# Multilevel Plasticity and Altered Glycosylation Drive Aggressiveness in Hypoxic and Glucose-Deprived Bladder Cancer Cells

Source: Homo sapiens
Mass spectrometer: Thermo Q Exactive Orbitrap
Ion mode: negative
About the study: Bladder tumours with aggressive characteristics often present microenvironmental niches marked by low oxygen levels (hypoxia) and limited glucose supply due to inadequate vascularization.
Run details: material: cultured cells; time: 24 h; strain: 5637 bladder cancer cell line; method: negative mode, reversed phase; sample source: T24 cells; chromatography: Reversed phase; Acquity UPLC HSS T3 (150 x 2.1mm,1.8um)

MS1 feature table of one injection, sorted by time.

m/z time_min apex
308.9079 6.89 7.2e4
114.0011 6.89 7.1e4
329.8454 6.89 6.1e4
127.0392 6.89 6.0e4
281.8556 6.89 5.8e4
101.0598 6.91 8.9e4
276.8974 6.91 6.8e4
169.8871 6.91 4.9e4
174.9694 6.93 2.3e5
227.0829 6.93 1.5e5
440.8167 6.93 1.0e5
164.8739 6.93 6.9e4
186.8732 6.93 6.8e4
217.0984 6.95 2.8e5
369.8728 6.95 1.3e5
232.9151 6.95 1.1e5
199.1703 6.95 6.6e4
273.0664 6.95 5.8e4
225.1499 6.98 1.2e5
185.0817 6.98 5.7e4
146.0241 6.98 5.4e4
444.3346 7.00 3.8e5
176.9602 7.00 1.8e5
309.8612 7.00 1.6e5
188.0926 7.00 1.5e5
144.1023 7.00 1.4e5
301.2394 7.00 8.8e4
187.8734 7.02 1.9e5
253.1451 7.02 6.2e4
173.9572 7.02 5.5e4
240.8558 7.02 4.9e4
195.8551 7.04 4.6e5
149.8867 7.04 9.6e4
330.8080 7.04 9.2e4
296.8837 7.04 8.9e4
208.8720 7.04 8.2e4
227.1656 7.04 7.9e4
173.0452 7.04 6.1e4
163.8723 7.04 5.9e4
192.9587 7.06 3.8e5
188.9715 7.06 9.2e4
211.9467 7.06 6.4e4
502.8598 7.06 6.0e4
294.8867 7.09 2.4e5
538.3168 7.09 1.2e5
322.9176 7.09 9.2e4
150.9149 7.09 7.2e4
180.8618 7.09 7.2e4
171.8883 7.09 6.3e4
387.8784 7.09 5.9e4
392.9349 7.09 5.7e4
257.2130 7.11 7.9e4
121.9988 7.11 5.7e4
156.8950 7.13 1.1e5
310.9319 7.13 9.2e4
190.9433 7.13 7.5e4
146.9479 7.13 6.9e4
311.8588 7.13 6.1e4
362.8746 7.13 5.1e4
181.9172 7.15 5.1e5
174.9441 7.15 2.6e5
194.9564 7.15 7.0e4
353.8712 7.15 6.5e4
263.8775 7.15 5.6e4
500.2800 7.17 5.6e5
524.2801 7.17 2.7e5
187.8696 7.17 1.0e5
123.0079 7.17 8.2e4
191.8427 7.17 7.4e4
156.0296 7.17 7.2e4
142.8679 7.17 6.9e4
101.0598 7.17 6.5e4
356.9255 7.17 6.0e4
199.1339 7.17 5.7e4
281.2495 7.20 3.0e5
174.9415 7.20 2.7e5
243.1970 7.20 2.3e5
187.8469 7.20 2.3e5
214.8639 7.20 1.7e5
189.8430 7.20 1.5e5
189.8704 7.20 1.3e5
146.9551 7.20 1.1e5
387.8601 7.20 9.8e4
160.8299 7.20 9.3e4
112.9778 7.20 9.1e4
193.9503 7.20 5.3e4
174.9676 7.22 2.8e5
588.3326 7.22 2.2e5
470.3500 7.22 1.7e5
293.1767 7.22 8.3e4
129.0185 7.22 6.3e4
190.8584 7.24 3.0e5
214.8962 7.24 1.6e5
241.1814 7.24 1.2e5
165.9394 7.24 1.1e5
285.2081 7.24 8.2e4
174.9699 7.26 2.7e5
187.8761 7.26 2.2e5
146.9750 7.26 1.1e5
112.9913 7.26 1.0e5
160.8529 7.26 9.4e4
162.8501 7.26 9.0e4
183.0030 7.26 8.6e4
344.9580 7.26 7.2e4
130.9998 7.26 6.4e4
191.9609 7.26 5.8e4
700.5320 7.26 4.9e4
393.2508 7.28 5.1e5
189.8453 7.28 1.4e5
189.8733 7.28 1.3e5
524.2800 7.31 4.1e5
293.1404 7.31 3.2e5
476.2797 7.31 1.3e5
788.5480 7.31 9.1e4
320.9030 7.31 6.8e4
146.9442 7.31 6.0e4
148.9491 7.33 3.2e5
214.8603 7.33 1.5e5
187.8538 7.33 1.1e5
189.8508 7.33 6.6e4
212.8645 7.35 3.8e5
162.8269 7.35 8.5e4
159.0658 7.35 8.2e4
176.8258 7.35 8.1e4
182.9210 7.35 6.5e4
190.9352 7.35 5.8e4
193.9594 7.35 5.8e4
317.0700 7.37 3.7e5
316.0732 7.37 2.0e5
431.0564 7.37 1.9e5
447.0286 7.37 1.6e5
279.1610 7.37 1.5e5
285.1203 7.37 1.5e5
324.0315 7.37 1.4e5
174.9481 7.37 1.3e5
291.0691 7.37 1.2e5
187.8525 7.37 1.2e5
564.3325 7.37 9.6e4
189.8490 7.37 7.2e4
308.8863 7.37 4.5e4
229.1449 7.39 4.7e5
588.3328 7.39 2.3e5
286.9770 7.39 2.3e5
318.0880 7.39 1.7e5
314.0786 7.39 1.4e5
315.0760 7.39 1.2e5
191.8621 7.39 7.2e4
175.0177 7.39 6.2e4
173.9572 7.39 5.0e4
526.2956 7.44 2.2e5
193.8393 7.44 7.7e4
168.9197 7.44 4.2e4
311.2238 7.46 9.6e4
216.8839 7.46 7.4e4
160.9822 7.46 4.9e4
227.1656 7.48 6.6e4
353.8711 7.48 6.2e4
452.2798 7.50 1.0e5
176.9688 7.50 8.6e4
186.8728 7.50 4.6e4
199.8496 7.53 5.4e5
174.9637 7.53 1.2e5
177.9660 7.53 9.9e4
235.9728 7.53 8.9e4
311.8769 7.53 8.8e4
326.8517 7.53 8.3e4
745.5554 7.53 6.1e4
273.0666 7.53 5.7e4
99.0078 7.53 5.1e4
235.9956 7.53 4.6e4
185.8452 7.55 5.6e5
245.9848 7.55 5.0e5
259.9343 7.55 2.3e5
344.9579 7.55 7.2e4
339.8396 7.55 5.2e4
205.1597 7.55 5.0e4
321.9056 7.57 4.8e5
208.9610 7.57 2.1e5
714.5109 7.57 6.6e4
744.5569 7.57 4.8e4
112.9865 7.59 1.2e5
226.9092 7.59 8.4e4
138.9287 7.59 4.9e4
826.5643 7.59 4.9e4
526.2954 7.61 3.0e5
265.8517 7.61 1.0e5
191.8622 7.61 6.5e4
323.2236 7.64 1.7e5
214.8760 7.64 8.5e4
317.2131 7.66 1.4e5
222.8506 7.66 1.4e5
187.8537 7.66 1.0e5
238.8588 7.66 9.5e4
389.8928 7.66 8.4e4
124.8849 7.66 4.6e4
174.9428 7.68 1.1e5
187.8466 7.68 8.3e4
296.8833 7.68 7.6e4
182.9745 7.68 6.3e4
189.8433 7.68 6.0e4
